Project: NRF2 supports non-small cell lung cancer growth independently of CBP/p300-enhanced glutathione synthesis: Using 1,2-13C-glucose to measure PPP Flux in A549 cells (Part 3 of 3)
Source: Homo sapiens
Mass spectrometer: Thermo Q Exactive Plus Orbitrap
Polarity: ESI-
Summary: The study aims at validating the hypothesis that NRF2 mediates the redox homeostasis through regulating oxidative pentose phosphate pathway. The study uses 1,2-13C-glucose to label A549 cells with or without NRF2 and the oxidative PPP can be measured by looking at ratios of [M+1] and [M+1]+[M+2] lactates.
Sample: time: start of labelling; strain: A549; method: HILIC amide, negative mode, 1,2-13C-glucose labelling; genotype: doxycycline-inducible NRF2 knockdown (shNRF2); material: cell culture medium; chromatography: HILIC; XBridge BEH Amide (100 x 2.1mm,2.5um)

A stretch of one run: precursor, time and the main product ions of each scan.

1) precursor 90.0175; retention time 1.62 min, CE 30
m/e	I
61.019	5
67.061	3
90.018	100

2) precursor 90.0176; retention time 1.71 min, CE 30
m/e	I
60.016	2
61.019	6
69.071	1
72.016	3
77.013	1
90.018	100

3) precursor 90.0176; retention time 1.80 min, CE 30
m/e	I
55.913	10
56.061	11
59.013	15
60.016	18
72.016	32
74.942	10
88.011	10
90.018	100

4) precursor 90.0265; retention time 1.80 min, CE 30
m/e	I
51.016	27
59.012	31
60.016	50
61.019	37
72.016	100
72.939	29
82.904	29
90.026	72

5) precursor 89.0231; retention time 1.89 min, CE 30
m/e	I
59.013	100
60.016	46
67.923	29
71.013	73
89.019	50

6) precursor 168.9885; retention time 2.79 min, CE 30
m/e	I
125.096	1
168.989	100

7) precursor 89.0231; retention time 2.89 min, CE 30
m/e	I
59.071	2
71.013	4
87.008	2
89.023	100

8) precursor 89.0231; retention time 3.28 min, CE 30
m/e	I
59.013	5
71.013	3
71.060	1
89.023	100

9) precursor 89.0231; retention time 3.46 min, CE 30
m/e	I
59.013	8
71.013	5
89.023	100

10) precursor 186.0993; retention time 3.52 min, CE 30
m/e	I
60.019	51
61.025	100
72.019	18
73.025	30
74.032	9
89.053	6
91.036	15
92.042	15
95.906	5
95.983	5
105.048	11
117.049	7
124.065	14
124.075	7

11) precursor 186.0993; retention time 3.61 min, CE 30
m/e	I
59.013	11
60.019	47
61.025	100
72.019	17
73.025	18
74.031	13
76.010	7
91.036	13
92.042	19
117.048	10
124.076	9

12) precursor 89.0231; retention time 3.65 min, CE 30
m/e	I
59.013	14
82.479	5
89.023	100

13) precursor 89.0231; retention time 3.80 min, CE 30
m/e	I
59.013	18
71.013	7
89.023	100

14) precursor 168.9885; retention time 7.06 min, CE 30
m/e	I
150.969	27
168.990	100
